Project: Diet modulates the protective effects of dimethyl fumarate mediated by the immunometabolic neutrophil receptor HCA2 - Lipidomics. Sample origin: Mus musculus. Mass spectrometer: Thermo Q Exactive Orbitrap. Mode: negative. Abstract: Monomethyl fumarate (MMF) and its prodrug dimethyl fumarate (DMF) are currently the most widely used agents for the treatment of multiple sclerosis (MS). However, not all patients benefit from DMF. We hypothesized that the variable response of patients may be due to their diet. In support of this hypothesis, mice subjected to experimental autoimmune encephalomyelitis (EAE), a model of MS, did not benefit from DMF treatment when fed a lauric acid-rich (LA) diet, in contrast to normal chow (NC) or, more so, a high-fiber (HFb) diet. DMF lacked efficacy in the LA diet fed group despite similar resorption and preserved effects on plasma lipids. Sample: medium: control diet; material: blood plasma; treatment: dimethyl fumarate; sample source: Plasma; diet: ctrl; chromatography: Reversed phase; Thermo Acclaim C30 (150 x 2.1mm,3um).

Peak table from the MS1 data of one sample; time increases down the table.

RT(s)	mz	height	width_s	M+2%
766	610.5430	5.8e5	12	-
766	906.6260	5.6e5	15	-
766	908.6402	5.0e5	37	-
766	1455.3791	4.9e5	12	-
766	1489.3720	3.9e5	12	-
766	564.5371	3.3e5	12	-
766	2217.4660	3.1e5	12	-
766	1658.8411	2.6e5	11	50
766	1007.5948	2.6e5	16	-
766	1146.5316	2.5e5	12	-
766	1557.8607	1.7e5	9	-
766	1536.8798	1.4e5	11	-
766	1214.5207	1.4e5	12	-
766	1524.3735	1.4e5	17	-
766	1075.5816	1.4e5	22	-
766	1496.8866	1.3e5	11	-
766	1456.0704	1.1e5	12	-
766	1591.3577	1.1e5	20	-
766	974.6130	9.3e4	11	-
766	1373.8528	8.3e4	11	-
766	2380.4576	5.4e4	12	-
769	939.6053	3.8e5	16	-
769	1078.5447	3.5e5	16	-
769	1584.9373	3.4e5	13	-
769	884.5999	3.3e5	16	-
769	2242.4763	1.9e5	18	92
769	952.5896	1.5e5	13	-
769	1568.1858	1.4e5	16	-
769	820.6124	1.4e5	22	-
769	888.6013	9.1e4	12	-
769	1024.5755	7.9e4	12	-
772	1662.1849	3.5e5	16	46
772	756.5928	3.2e5	19	-
772	756.5569	2.9e5	13	-
772	956.5231	2.8e5	16	-
772	1730.1727	2.3e5	16	-
772	862.5196	2.2e5	13	-
772	1438.8814	2.1e5	13	-
772	1798.1566	1.5e5	13	-
772	1659.2241	1.4e5	16	-
